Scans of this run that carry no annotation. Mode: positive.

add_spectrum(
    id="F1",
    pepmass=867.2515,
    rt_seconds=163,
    peaks=[(285.0213, 100), (156.0118, 56), (287.0179, 44), (249.1127, 39), (605.2243, 16), (286.0300, 14), (157.0147, 11), (606.2230, 10), (482.1552, 7), (505.1396, 7), (573.9588, 7), (181.0511, 7), (80.0453, 7), (158.0042, 7), (491.6820, 7), (308.1556, 6), (427.1118, 6), (193.1180, 6), (605.1873, 6), (269.1601, 6), (343.1347, 6), (563.1987, 6), (576.2081, 6), (315.0421, 5), (575.2052, 5), (639.1963, 5), (579.2192, 5), (108.0493, 5), (189.0900, 5), (219.0986, 5), (577.2336, 4), (156.0636, 4)]
)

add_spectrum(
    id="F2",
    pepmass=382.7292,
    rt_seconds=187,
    peaks=[(381.1929, 100), (251.0817, 78), (233.0693, 74), (248.1371, 67), (163.0284, 60), (189.0438, 60), (89.0609, 57), (133.0842, 57), (227.1003, 48), (315.1603, 38), (321.1247, 35), (359.1855, 35), (228.0406, 34), (240.1060, 33), (217.1081, 33), (174.0752, 31), (196.0878, 31), (359.6872, 31), (249.1149, 30), (207.0541, 30), (124.0808, 28), (198.0923, 28), (284.1440, 28), (337.1665, 27), (208.1214, 26), (145.1026, 25), (151.0638, 25), (205.1314, 25)]
)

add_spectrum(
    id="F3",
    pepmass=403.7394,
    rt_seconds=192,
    peaks=[(133.0860, 100), (89.0600, 100), (205.0921, 75), (277.0946, 69), (251.0794, 63), (177.1151, 53), (233.0720, 48), (80.0542, 39), (152.0592, 35), (174.0713, 33), (196.0860, 33), (240.1114, 32), (287.1543, 30), (207.0518, 29), (283.1711, 27), (331.1717, 26), (271.1245, 26), (218.0848, 25), (131.0737, 24), (221.1342, 24), (189.0457, 23), (206.9996, 23), (225.0582, 22), (305.1496, 22), (102.0676, 21), (134.0863, 21), (381.2004, 21), (321.1279, 21)]
)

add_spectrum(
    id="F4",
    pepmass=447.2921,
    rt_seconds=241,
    peaks=[(447.2914, 100), (245.1374, 20), (123.0788, 14), (227.1284, 13), (251.1231, 12), (387.2130, 11), (125.0943, 10), (445.2682, 9), (173.1556, 9), (121.0910, 8), (335.1841, 8), (393.2226, 8), (139.1180, 8), (151.1092, 8), (165.1222, 8), (136.0906, 8), (153.0890, 8), (256.9996, 8), (429.2148, 8), (133.0574, 7), (159.0981, 7), (164.0951, 7), (249.0614, 7), (95.0865, 7), (210.1170, 7), (236.0793, 7), (99.0357, 7), (208.0706, 7), (418.0807, 7), (97.0574, 7), (162.1088, 7), (163.1110, 7), (183.0937, 7), (233.1500, 7), (249.1777, 7), (111.0818, 6)]
)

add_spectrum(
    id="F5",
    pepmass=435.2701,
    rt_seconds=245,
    peaks=[(435.2718, 100), (213.1115, 21), (245.1417, 17), (175.0970, 15), (319.1497, 15), (433.2573, 15), (231.1171, 14), (227.1204, 10), (157.0862, 10), (335.1859, 9), (251.1264, 8), (401.2153, 8), (130.9958, 7), (44.9835, 7), (185.0322, 7), (196.0877, 7), (233.0781, 7), (183.1166, 7), (391.2718, 7), (159.0780, 7), (217.1198, 7), (226.1738, 7), (181.0459, 6), (304.0061, 6), (407.7097, 6), (135.0773, 6), (168.0782, 6), (171.1010, 6), (189.1150, 6), (229.1365, 6), (231.0728, 6), (319.0667, 6), (361.1584, 6), (417.0269, 6), (107.0483, 6), (137.0549, 6)]
)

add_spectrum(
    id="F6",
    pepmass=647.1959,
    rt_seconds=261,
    peaks=[(133.0852, 100), (89.0609, 55), (177.1118, 53), (124.0826, 27), (613.3373, 25), (221.1389, 20), (131.0690, 17), (283.1741, 17), (87.0433, 17), (265.1637, 15), (525.2720, 14), (375.1986, 13), (210.1167, 11), (134.0893, 10), (331.1793, 10), (239.1496, 10), (90.0607, 9), (117.0910, 9), (159.1005, 9), (240.1499, 9), (347.1692, 9), (569.3123, 9), (175.0961, 9), (239.1951, 9), (139.0525, 8), (168.1093, 8), (614.3339, 8), (195.1163, 8), (102.0667, 8), (113.0600, 8), (350.1715, 7), (530.1841, 7), (215.0674, 7), (183.0787, 7), (516.7796, 7), (634.9487, 7)]
)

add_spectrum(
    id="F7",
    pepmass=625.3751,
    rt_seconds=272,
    peaks=[(622.0281, 100), (623.0326, 31), (540.0101, 20), (558.0189, 10), (133.0859, 8), (89.0605, 7), (177.1136, 6), (181.0851, 6), (475.9928, 6), (559.0062, 6), (331.9558, 6), (232.9207, 6), (209.0879, 5), (391.9774, 5), (87.0488, 5), (621.9003, 5), (393.9738, 4), (414.9785, 4), (463.2483, 4), (182.0538, 4), (113.0594, 4), (351.9607, 4), (269.0524, 4), (287.1461, 4), (541.0077, 4), (623.3564, 4), (371.9660, 4), (413.9779, 4), (99.9953, 4), (240.1049, 4), (167.0704, 4), (173.0143, 4), (334.9344, 4), (109.0470, 4), (187.0096, 4), (411.9834, 4)]
)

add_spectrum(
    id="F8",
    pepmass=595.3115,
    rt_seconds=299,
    peaks=[(595.3075, 100), (409.2177, 41), (407.2084, 25), (191.1087, 20), (435.1967, 18), (593.3361, 15), (209.0773, 14), (436.1996, 12), (593.3223, 12), (551.3336, 12), (593.3901, 12), (408.2310, 10), (465.2007, 10), (592.3634, 10), (123.0834, 10), (227.1293, 10), (577.1936, 10), (193.1209, 9), (223.1384, 9), (93.0739, 9), (215.1554, 9), (165.0896, 9), (197.1349, 9), (353.1859, 9), (207.1086, 8), (411.6884, 8), (89.0587, 8), (115.0757, 8), (137.0962, 8), (247.1044, 8), (251.0708, 8), (411.1768, 8), (210.1201, 8), (239.0353, 8), (271.1470, 8), (139.0782, 8)]
)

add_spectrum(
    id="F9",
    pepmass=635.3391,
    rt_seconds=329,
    peaks=[(635.3413, 100), (249.1078, 42), (633.3576, 20), (227.1281, 19), (448.2281, 14), (153.0553, 13), (409.2235, 13), (228.1308, 12), (203.1280, 12), (447.2335, 12), (476.2236, 11), (139.0923, 11), (257.1898, 11), (333.1705, 11), (97.1070, 10), (239.1597, 10), (321.1618, 10), (187.1158, 10), (240.1820, 9), (245.1392, 9), (253.1450, 9), (357.1490, 9), (424.2521, 9), (475.2426, 9), (511.2585, 9), (632.4246, 9), (174.1057, 9), (235.2113, 9), (250.1155, 9), (101.0975, 9), (295.0625, 9), (345.2369, 9), (445.2834, 9), (535.3054, 9), (603.3329, 9), (123.1199, 9)]
)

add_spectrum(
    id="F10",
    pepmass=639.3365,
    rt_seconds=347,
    peaks=[(639.3337, 100), (637.3520, 28), (451.2289, 21), (211.0961, 20), (423.1934, 19), (465.2414, 18), (125.0969, 14), (383.2071, 14), (437.2132, 14), (397.2163, 13), (239.1291, 12), (210.1085, 11), (328.1083, 10), (360.1889, 10), (89.0624, 9), (351.2238, 9), (209.1195, 9), (119.0834, 9), (143.1041, 9), (213.1050, 9), (224.1390, 9), (364.1493, 9), (451.3289, 9), (117.0903, 9), (143.0684, 9), (187.1077, 9), (319.1806, 9), (320.1954, 9), (373.2268, 9), (636.3538, 9), (136.0535, 8), (164.1157, 8), (165.0968, 8), (231.1093, 8), (251.1296, 8), (265.1858, 8)]
)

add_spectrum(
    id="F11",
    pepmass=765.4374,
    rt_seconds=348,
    peaks=[(765.4351, 100), (577.3357, 15), (763.4324, 13), (437.2111, 12), (109.1032, 10), (227.1295, 10), (578.3854, 10), (283.0248, 8), (467.2061, 8), (399.2338, 8), (610.3341, 8), (457.3054, 7), (177.1274, 7), (438.2138, 7), (252.1954, 6), (255.1229, 6), (351.2076, 6), (603.6902, 6), (175.1136, 6), (445.1690, 6), (154.0943, 6), (247.1639, 6), (277.2077, 6), (398.2515, 6), (161.0964, 6), (353.2330, 6), (81.0695, 6), (121.1042, 6), (141.1219, 6), (182.0941, 6), (311.2363, 6), (439.1599, 6), (595.3298, 6), (718.3906, 6), (197.0962, 5), (309.1564, 5)]
)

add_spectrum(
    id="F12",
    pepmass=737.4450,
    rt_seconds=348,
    peaks=[(737.4441, 100), (735.4249, 17), (577.3391, 13), (687.4318, 13), (409.2235, 13), (437.2048, 13), (273.1764, 12), (353.2367, 12), (723.4275, 12), (433.2669, 11), (351.2221, 11), (516.7623, 11), (720.3943, 11), (145.1074, 10), (407.2074, 10), (428.2198, 10), (471.1685, 10), (719.4020, 10), (473.2328, 10), (522.2363, 10), (525.2762, 10), (205.0873, 10), (283.1309, 10), (293.2191, 10), (323.1885, 10), (430.1877, 10), (367.2072, 9), (435.2915, 9), (732.8475, 9), (369.2632, 9), (398.2515, 9), (550.3290, 9), (99.0803, 9), (125.0655, 9), (149.1023, 9), (170.0930, 9)]
)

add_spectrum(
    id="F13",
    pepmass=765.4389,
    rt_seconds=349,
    peaks=[(765.4382, 100), (351.2169, 21), (763.4378, 16), (577.3307, 15), (437.2174, 15), (415.2285, 13), (283.0190, 12), (602.2914, 10), (211.0960, 10), (251.1244, 9), (579.3301, 8), (609.2830, 7), (175.1504, 7), (109.0699, 7), (424.7979, 7), (197.1181, 7), (289.1687, 7), (595.3034, 7), (153.0750, 6), (438.2157, 6), (169.1200, 6), (189.1116, 6), (321.2010, 6), (328.2047, 6), (481.2068, 6), (613.2592, 6), (161.0988, 6), (224.1389, 6), (577.2119, 6), (594.3847, 6), (184.0691, 6), (226.1529, 6), (227.1306, 6), (303.1803, 6), (334.1964, 6), (407.1537, 6)]
)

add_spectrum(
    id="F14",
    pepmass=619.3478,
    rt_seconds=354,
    peaks=[(540.0052, 100), (477.9907, 61), (475.9931, 57), (455.9816, 56), (227.1280, 43), (558.0144, 42), (393.9712, 37), (125.0946, 29), (352.9435, 28), (189.1141, 27), (617.3336, 23), (227.9684, 22), (277.1778, 22), (208.9640, 21), (461.2804, 20), (87.9944, 19), (289.2826, 19), (217.1424, 19), (213.1096, 18), (349.9613, 18), (415.9655, 18), (494.0023, 17), (243.9292, 17), (245.1347, 17), (413.9738, 17), (167.1064, 17), (289.9439, 17), (602.0471, 17), (163.9448, 16), (223.0996, 16), (297.2559, 16), (344.1499, 16), (111.0482, 15), (281.1807, 15), (329.9592, 15), (387.2353, 15)]
)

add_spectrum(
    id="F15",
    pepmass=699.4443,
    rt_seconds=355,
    peaks=[(699.4434, 100), (697.4199, 8), (227.1259, 8), (115.0777, 7), (697.4034, 7), (239.1799, 6), (89.0643, 5), (161.0963, 5), (417.1083, 4), (507.2902, 4), (651.3766, 4), (209.1079, 4), (391.2600, 4), (175.1478, 4), (401.3054, 4), (429.1638, 4), (151.1127, 4), (581.3248, 4), (243.1305, 3), (336.1962, 3), (379.2435, 3), (533.3259, 3), (146.9990, 3), (243.2502, 3), (469.2511, 3), (101.0695, 3), (139.0218, 3), (289.1898, 3), (437.1722, 3), (696.4922, 3), (414.9393, 3), (605.4232, 3), (111.0798, 3), (133.0948, 3), (269.0653, 3), (377.1999, 3)]
)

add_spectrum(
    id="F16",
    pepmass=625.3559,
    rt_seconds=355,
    peaks=[(622.0294, 100), (625.3557, 59), (623.0310, 36), (540.0111, 20), (477.9865, 15), (623.3731, 12), (393.9702, 10), (227.1292, 10), (409.2182, 9), (437.2555, 8), (437.2110, 8), (465.2354, 7), (159.0831, 7), (558.0163, 7), (211.0909, 6), (435.2373, 6), (476.9992, 6), (205.1186, 6), (351.9612, 6), (120.0895, 5), (193.1235, 5), (308.9392, 5), (370.2318, 5), (438.2570, 5), (389.2300, 5), (622.9572, 5), (269.9391, 5), (399.2372, 5), (353.9594, 5), (337.2505, 5), (169.0945, 5), (186.1418, 4), (239.1277, 4), (256.1958, 4), (468.2508, 4), (137.1357, 4)]
)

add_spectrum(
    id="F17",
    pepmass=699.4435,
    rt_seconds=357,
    peaks=[(699.4447, 100), (697.3983, 19), (696.4073, 12), (125.0989, 10), (661.4295, 10), (133.0853, 9), (696.3629, 9), (309.2807, 8), (193.1604, 8), (387.2525, 8), (171.1204, 7), (107.0866, 7), (345.2148, 7), (373.1606, 7), (389.1673, 7), (440.0242, 6), (331.1526, 6), (337.2798, 6), (413.2690, 6), (245.1398, 6), (220.9679, 6), (267.1238, 6), (328.1155, 6), (378.1986, 6), (447.2537, 6), (91.0562, 6), (141.0899, 6), (154.0844, 6), (154.1265, 6), (166.0937, 6), (314.1556, 6), (391.2050, 6), (283.1108, 6), (385.2318, 6), (453.3492, 6), (509.3508, 6)]
)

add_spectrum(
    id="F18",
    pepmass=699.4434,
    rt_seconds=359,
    peaks=[(699.4447, 100), (697.4235, 17), (133.0903, 15), (119.0855, 13), (696.4282, 13), (151.1127, 11), (325.2286, 11), (201.1280, 10), (425.2041, 10), (605.4143, 9), (696.3655, 9), (137.1333, 9), (393.8719, 8), (479.2573, 8), (605.4791, 8), (97.1031, 8), (208.1357, 8), (310.2793, 8), (263.0818, 8), (273.1442, 8), (291.1719, 8), (309.2794, 8), (618.8591, 8), (195.1073, 8), (441.2361, 8), (491.3463, 8), (429.6878, 7), (211.1401, 7), (107.0824, 7), (109.1031, 7), (183.0986, 7), (307.0588, 7), (383.2107, 7), (393.2145, 7), (99.0456, 7), (102.0649, 7)]
)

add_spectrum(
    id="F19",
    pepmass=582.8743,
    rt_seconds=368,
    peaks=[(227.1999, 100), (228.2004, 26), (227.1285, 22), (333.1815, 12), (391.2483, 12), (163.1138, 12), (397.2784, 11), (177.1098, 10), (277.1811, 10), (315.1552, 10), (239.1892, 10), (569.2976, 10), (109.0990, 9), (211.1460, 9), (271.2205, 9), (493.5341, 9), (550.2911, 9), (551.3127, 9), (187.1458, 9), (307.1916, 9), (463.2568, 9), (466.2621, 9), (89.0624, 9), (101.0775, 9), (244.0211, 9), (283.2635, 9), (309.1798, 9), (478.2626, 9), (145.1026, 8), (167.1064, 8), (209.0821, 8), (215.1407, 8), (220.9572, 8), (223.0937, 8), (369.1904, 8), (438.2353, 8)]
)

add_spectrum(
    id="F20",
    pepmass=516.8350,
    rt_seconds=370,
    peaks=[(227.2006, 100), (245.1392, 17), (228.2021, 10), (105.0655, 10), (189.1136, 10), (227.1282, 10), (311.2622, 10), (123.1133, 8), (123.0780, 7), (401.1540, 7), (177.1121, 7), (259.1208, 7), (349.0736, 7), (109.0923, 7), (73.0296, 7), (445.2578, 7), (515.2875, 7), (184.0692, 6), (205.1219, 6), (173.1348, 6), (435.1725, 6), (482.3686, 6), (95.0846, 6), (117.1162, 6), (141.0922, 6), (190.1738, 6), (172.0834, 5), (109.0612, 5), (333.1880, 5), (164.0825, 5), (190.1180, 5), (413.2479, 5), (311.2310, 4)]
)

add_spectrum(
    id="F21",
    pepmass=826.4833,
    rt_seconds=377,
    peaks=[(227.1272, 100), (245.1378, 80), (313.2731, 44), (483.3650, 26), (484.3724, 19), (314.2793, 16), (246.1423, 15), (189.1073, 14), (228.1305, 13), (247.1414, 9), (823.4261, 8), (190.1133, 7), (85.0327, 7), (429.3124, 7), (133.0873, 7), (239.2335, 7), (241.1242, 6), (337.2176, 6), (347.2156, 6), (824.3102, 6), (184.0718, 6), (156.1455, 6), (177.0982, 6), (437.3181, 5), (592.3771, 5), (207.0970, 5), (779.0485, 5), (226.0780, 5), (243.2844, 5), (251.1654, 5), (635.3431, 5), (93.0720, 5), (209.1512, 5), (225.0974, 5), (275.1299, 5), (341.2669, 5)]
)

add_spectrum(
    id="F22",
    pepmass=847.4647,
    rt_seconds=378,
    peaks=[(847.4657, 100), (591.2249, 10), (188.1032, 9), (177.1137, 7), (685.4127, 6), (227.1269, 6), (255.2296, 6), (109.1031, 5), (314.2748, 5), (471.6873, 5), (592.2153, 5), (80.0435, 5), (270.1411, 5), (659.3535, 5), (129.0769, 4), (399.2496, 4), (516.3549, 4), (184.0683, 4), (133.1107, 4), (483.0302, 4), (313.2784, 4), (211.0939, 4), (167.0986, 4), (389.2026, 4), (443.2340, 4), (146.0926, 4), (271.2388, 4), (299.1679, 4), (563.2507, 4), (807.2637, 4), (168.1093, 4), (239.1338, 4), (335.1436, 4), (109.0283, 4), (176.1098, 4), (639.4134, 4)]
)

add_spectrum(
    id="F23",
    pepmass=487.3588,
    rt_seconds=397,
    peaks=[(487.3613, 100), (175.1453, 5), (297.1292, 4), (291.1284, 4), (465.9358, 4), (123.1179, 3), (97.1013, 3), (388.2842, 3), (429.2963, 3), (99.0458, 3), (199.0887, 3), (173.1245, 3), (243.1759, 3), (144.0779, 3), (193.0961, 3), (207.0284, 3), (163.1529, 3), (484.3183, 3), (255.2389, 3), (421.2377, 2)]
)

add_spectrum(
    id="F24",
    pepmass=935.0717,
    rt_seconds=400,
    peaks=[(283.2590, 100), (133.0840, 20), (284.2618, 18), (177.1088, 10), (221.1339, 7), (89.0596, 5), (283.1731, 5), (175.0949, 4), (117.0896, 3), (285.2667, 3), (124.0795, 3), (239.2330, 3), (210.1113, 3), (463.2479, 3), (932.5841, 3), (188.1010, 3), (144.0750, 3), (309.1838, 3), (87.0434, 3), (265.1562, 3), (377.2113, 3), (95.0854, 2), (485.2957, 2), (455.2823, 2), (327.2806, 2)]
)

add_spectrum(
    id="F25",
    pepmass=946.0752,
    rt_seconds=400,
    peaks=[(283.2594, 100), (284.2617, 30), (133.0847, 28), (177.1114, 13), (89.0605, 8), (283.1705, 6), (221.1349, 6), (117.0901, 5), (175.0925, 4), (102.0657, 4), (239.1476, 3), (178.1139, 3), (285.2664, 3), (131.0692, 3), (146.0915, 3), (243.1205, 3), (87.0442, 3), (307.2121, 3), (377.2107, 3), (232.1261, 3), (333.1779, 3), (113.0594, 3), (481.2595, 3), (239.2315, 3), (327.1953, 3), (359.2213, 2), (97.0994, 2), (309.1855, 2), (437.2248, 2), (188.0995, 2), (245.1395, 2), (109.0980, 2), (201.1089, 2), (219.1213, 2), (398.2410, 2), (736.4166, 2)]
)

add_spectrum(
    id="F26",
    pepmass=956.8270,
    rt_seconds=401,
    peaks=[(283.2592, 100), (133.0839, 31), (177.1084, 31), (284.2632, 25), (956.8137, 11), (89.0585, 8), (135.1004, 8), (421.2365, 8), (283.1758, 6), (239.2330, 6), (134.0901, 6), (221.1340, 5), (163.1507, 5), (188.0987, 5), (225.1091, 4), (327.1993, 4), (327.2800, 4), (219.1300, 4), (285.2637, 4), (287.1412, 4), (471.2876, 4), (311.2916, 4), (481.2575, 4), (580.6551, 4), (706.4221, 4), (815.4518, 4), (940.6174, 4), (115.0766, 4), (442.2269, 4), (877.4865, 4), (250.1124, 4), (307.2204, 4), (131.0679, 4), (921.4937, 4), (279.8196, 3), (144.0735, 3)]
)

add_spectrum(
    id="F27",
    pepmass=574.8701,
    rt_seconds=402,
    peaks=[(255.2286, 100), (283.2607, 37), (256.2314, 23), (284.2638, 12), (133.0853, 12), (177.1093, 8), (89.0575, 6), (285.2690, 4), (421.2375, 4), (365.2708, 4), (551.3159, 3), (95.0830, 3), (569.3219, 3), (253.2087, 3), (257.2318, 3), (239.2318, 3), (144.0761, 3), (428.2190, 3), (97.0687, 3), (333.1828, 3), (403.2506, 3), (397.2501, 3), (294.1876, 3), (385.2755, 3), (115.0807, 3), (312.3002, 3), (211.2059, 3), (387.1384, 3), (112.1093, 3), (149.1387, 3)]
)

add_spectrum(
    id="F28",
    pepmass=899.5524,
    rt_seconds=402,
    peaks=[(283.2597, 100), (133.0853, 22), (284.2630, 20), (177.1099, 18), (89.0600, 8), (166.0878, 5), (377.2115, 5), (87.0430, 4), (221.1344, 4), (134.0874, 4), (115.0762, 4), (285.2651, 3), (131.0684, 3), (283.1736, 3), (201.1107, 3), (227.1293, 3), (117.0909, 3), (232.1274, 3), (287.1392, 3), (175.0924, 2), (349.1785, 2), (311.2881, 2), (327.2851, 2), (877.4953, 2), (298.1597, 2), (509.3319, 2), (210.1099, 2), (219.1201, 2), (421.2336, 2), (640.3533, 2), (124.0800, 2)]
)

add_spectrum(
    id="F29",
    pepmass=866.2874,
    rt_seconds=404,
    peaks=[(283.2621, 100), (284.2657, 21), (133.0865, 18), (177.1111, 16), (89.0595, 4), (221.1376, 4), (283.1747, 4), (239.2367, 4), (377.2084, 3), (327.1966, 3), (124.0792, 3), (657.3590, 3), (188.1011, 3), (378.2142, 3), (353.2119, 3), (144.0767, 3), (866.2758, 3), (166.0898, 2), (285.2728, 2), (443.2559, 2), (232.1249, 2), (117.0917, 2), (331.1729, 2), (265.1639, 2), (421.2281, 2), (701.4399, 2), (109.1028, 2), (463.2498, 2), (254.1405, 2), (328.1996, 2), (609.4048, 2), (816.4739, 2)]
)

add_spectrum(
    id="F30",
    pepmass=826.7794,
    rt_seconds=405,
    peaks=[(283.2628, 100), (284.2666, 24), (133.0857, 23), (824.7444, 12), (177.1110, 11), (89.0595, 11), (824.9794, 8), (824.4871, 6), (221.1367, 6), (377.2115, 5), (188.1017, 5), (311.2952, 5), (283.1733, 4), (199.0943, 4), (285.2675, 4), (134.0893, 4), (102.0682, 4), (201.1107, 4), (87.0431, 4), (109.1069, 4), (595.3189, 3), (149.0891, 3), (115.0765, 3), (184.0721, 3), (813.9830, 3), (375.2026, 3), (482.2670, 3), (174.0716, 3), (825.2455, 3), (181.1575, 3), (371.3229, 3), (437.2369, 2), (307.7190, 2), (651.4193, 2), (117.0916, 2), (331.1768, 2)]
)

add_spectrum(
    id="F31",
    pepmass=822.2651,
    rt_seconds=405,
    peaks=[(283.2630, 100), (284.2647, 22), (133.0855, 16), (89.0614, 10), (177.1116, 10), (188.1025, 5), (221.1399, 5), (117.0928, 5), (333.1883, 5), (144.0752, 5), (285.2674, 4), (327.2862, 4), (155.0997, 3), (281.2469, 3), (199.0923, 3), (283.1746, 3), (166.0921, 3), (375.1960, 3), (311.2967, 3), (239.2359, 3), (131.0715, 3), (102.0697, 3), (377.2137, 2), (178.1150, 2), (95.0880, 2), (332.1765, 2), (212.1275, 2), (159.1024, 2), (265.1649, 2), (331.1732, 2), (124.0825, 2), (243.1208, 2), (210.1154, 2), (415.3378, 2), (481.2639, 2), (284.1750, 2)]
)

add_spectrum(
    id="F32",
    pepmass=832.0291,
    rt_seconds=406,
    peaks=[(283.2632, 100), (284.2671, 22), (177.1113, 21), (133.0853, 10), (327.1978, 7), (87.0447, 6), (377.2111, 6), (188.1032, 6), (184.0731, 5), (613.3373, 5), (144.0740, 5), (283.1796, 5), (109.1026, 5), (221.1383, 5), (311.2991, 4), (347.1713, 4), (333.1832, 4), (117.0933, 4), (421.2390, 4), (674.3682, 4), (89.0620, 4), (673.4118, 4), (95.0838, 4), (288.1594, 4), (375.2061, 4), (418.2902, 4), (137.1349, 4), (335.2373, 4), (287.1436, 4), (613.4322, 3), (329.2298, 3), (325.2146, 3), (441.2650, 3), (509.3032, 3), (213.1126, 3), (331.1767, 3)]
)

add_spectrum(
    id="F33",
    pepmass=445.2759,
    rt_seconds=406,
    peaks=[(443.3334, 100), (255.2299, 15), (110.0454, 9), (337.0313, 8), (145.1027, 7), (256.2320, 7), (177.1619, 6), (279.1874, 6), (95.0847, 6), (121.0407, 6), (334.2039, 6), (107.0845, 6), (133.0828, 6), (200.1635, 6), (175.0733, 5), (199.1490, 4)]
)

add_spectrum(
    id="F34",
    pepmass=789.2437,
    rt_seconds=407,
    peaks=[(283.2629, 100), (133.0858, 32), (284.2679, 24), (177.1120, 10), (117.0912, 7), (311.2921, 6), (89.0605, 6), (283.1758, 6), (188.1029, 4), (166.0892, 4), (421.2392, 4), (595.3341, 3), (131.0717, 3), (221.1383, 3), (285.2686, 3), (463.2457, 3), (219.1221, 3), (377.2171, 3), (144.0767, 3), (378.2190, 3), (525.2994, 3), (551.3058, 3), (87.0448, 3), (529.3484, 3), (178.1134, 3), (102.0690, 2), (312.2973, 2), (333.1874, 2), (701.3915, 2), (787.4709, 2), (239.2346, 2), (351.2425, 2), (239.1504, 2), (113.0605, 2)]
)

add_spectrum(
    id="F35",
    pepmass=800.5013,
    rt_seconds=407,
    peaks=[(283.2622, 100), (255.2325, 33), (284.2675, 19), (311.2956, 13), (133.0863, 12), (89.0627, 11), (177.1115, 10), (134.0905, 9), (285.2686, 7), (525.2935, 6), (227.1304, 6), (95.0866, 6), (331.1652, 6), (184.0790, 6), (283.1742, 6), (419.2275, 6), (256.2288, 6), (441.2408, 6), (327.2063, 5), (595.3525, 5), (309.1880, 5), (159.1174, 5), (527.9772, 5), (221.1362, 5), (507.2905, 5), (657.4284, 5), (312.2954, 4), (351.7486, 4), (797.4826, 4), (116.0755, 4), (117.0731, 4), (659.4185, 4), (740.4993, 4), (604.4343, 4), (693.8692, 4), (137.1335, 4)]
)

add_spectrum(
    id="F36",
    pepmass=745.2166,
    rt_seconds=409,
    peaks=[(283.2623, 100), (133.0855, 31), (284.2653, 25), (177.1123, 18), (89.0609, 17), (483.3658, 9), (87.0479, 8), (311.2948, 8), (221.1365, 8), (726.1932, 6), (210.1160, 6), (312.2966, 6), (613.3464, 6), (285.2674, 5), (287.1443, 5), (415.2285, 5), (284.1771, 5), (569.3084, 5), (743.4551, 5), (377.2119, 4), (742.4420, 4), (239.1470, 4), (547.3334, 4), (327.2044, 4), (471.2930, 4), (191.7697, 4), (239.2349, 4), (422.2469, 4), (144.0776, 4), (146.0943, 4), (227.1255, 4), (611.3172, 4), (179.1257, 4), (683.3875, 4), (421.2561, 4), (481.2542, 4)]
)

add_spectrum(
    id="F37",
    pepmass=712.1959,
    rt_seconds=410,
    peaks=[(283.2624, 100), (133.0858, 29), (284.2637, 21), (709.4468, 10), (311.2928, 10), (177.1138, 10), (283.1726, 8), (377.2164, 8), (89.0607, 7), (109.1024, 6), (421.2468, 5), (708.4988, 4), (175.0915, 4), (102.0682, 4), (312.2972, 4), (710.4504, 4), (285.2701, 4), (95.0866, 3), (310.2785, 3), (569.3107, 3), (117.0904, 3), (87.0454, 3), (309.2797, 3), (333.1920, 3), (525.2823, 3), (657.3643, 3), (481.2592, 3), (178.1138, 3), (255.2320, 3), (327.2936, 3), (111.1153, 3), (199.0953, 3), (134.0937, 3), (331.1685, 3), (485.3050, 3), (639.3491, 3)]
)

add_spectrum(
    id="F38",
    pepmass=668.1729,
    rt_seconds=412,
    peaks=[(283.2630, 100), (177.1117, 24), (311.2925, 19), (284.2648, 18), (133.0867, 18), (89.0614, 15), (309.2820, 9), (665.4181, 9), (283.1720, 9), (421.2355, 8), (419.2159, 7), (481.2536, 7), (331.1762, 6), (87.0429, 6), (377.2256, 6), (613.3436, 6), (184.0735, 6), (435.2137, 5), (166.0910, 5), (287.1429, 5), (269.2470, 5), (614.3442, 5), (310.2783, 5), (569.3094, 5), (117.0913, 5), (113.0624, 5), (265.1627, 5), (470.3329, 5), (551.3109, 5), (221.1406, 4), (281.2458, 4), (175.0907, 4), (283.1426, 4), (284.1853, 4), (666.4319, 4), (395.2722, 4)]
)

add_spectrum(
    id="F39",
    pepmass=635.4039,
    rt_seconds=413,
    peaks=[(283.2625, 100), (284.2664, 31), (184.0730, 25), (133.0848, 17), (177.1095, 17), (311.2945, 17), (377.2137, 15), (633.4354, 11), (312.3031, 10), (89.0609, 10), (178.1172, 9), (523.3382, 8), (421.2438, 8), (481.2718, 7), (131.0704, 7), (271.1634, 7), (281.2486, 7), (89.0173, 7), (588.5611, 7), (633.2924, 7), (96.0932, 6), (107.0742, 6), (621.3887, 6), (186.1419, 6), (87.0465, 6), (235.8011, 6), (257.1594, 6), (173.1217, 6), (102.0851, 6)]
)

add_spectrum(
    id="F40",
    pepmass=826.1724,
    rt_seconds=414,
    peaks=[(283.2625, 100), (311.2950, 68), (133.0861, 31), (312.2961, 24), (284.2696, 24), (227.1266, 19), (313.2999, 17), (177.1106, 16), (89.0611, 14), (287.1411, 13), (569.3180, 13), (823.4894, 13), (823.5443, 12), (779.4897, 12), (175.0975, 11), (285.2570, 11), (771.4347, 11), (188.0975, 11), (822.5447, 11), (177.0821, 10), (303.9121, 10), (547.3607, 10), (359.2328, 10), (414.4563, 10), (115.0769, 10), (221.1391, 10), (265.1627, 10), (309.2065, 10), (383.1949, 10), (111.0314, 10), (239.1458, 10), (528.4112, 10), (617.3488, 10), (645.4091, 10), (728.1800, 10), (197.0340, 9)]
)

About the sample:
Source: Homo sapiens
Instrument: maXis
Treatment: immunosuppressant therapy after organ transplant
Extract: methanol 100%
Method: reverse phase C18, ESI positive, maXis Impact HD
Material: face skin swab
Time: clinic visit
Clinical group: transplant recipients, chronic illness
Side: Right
Dataset: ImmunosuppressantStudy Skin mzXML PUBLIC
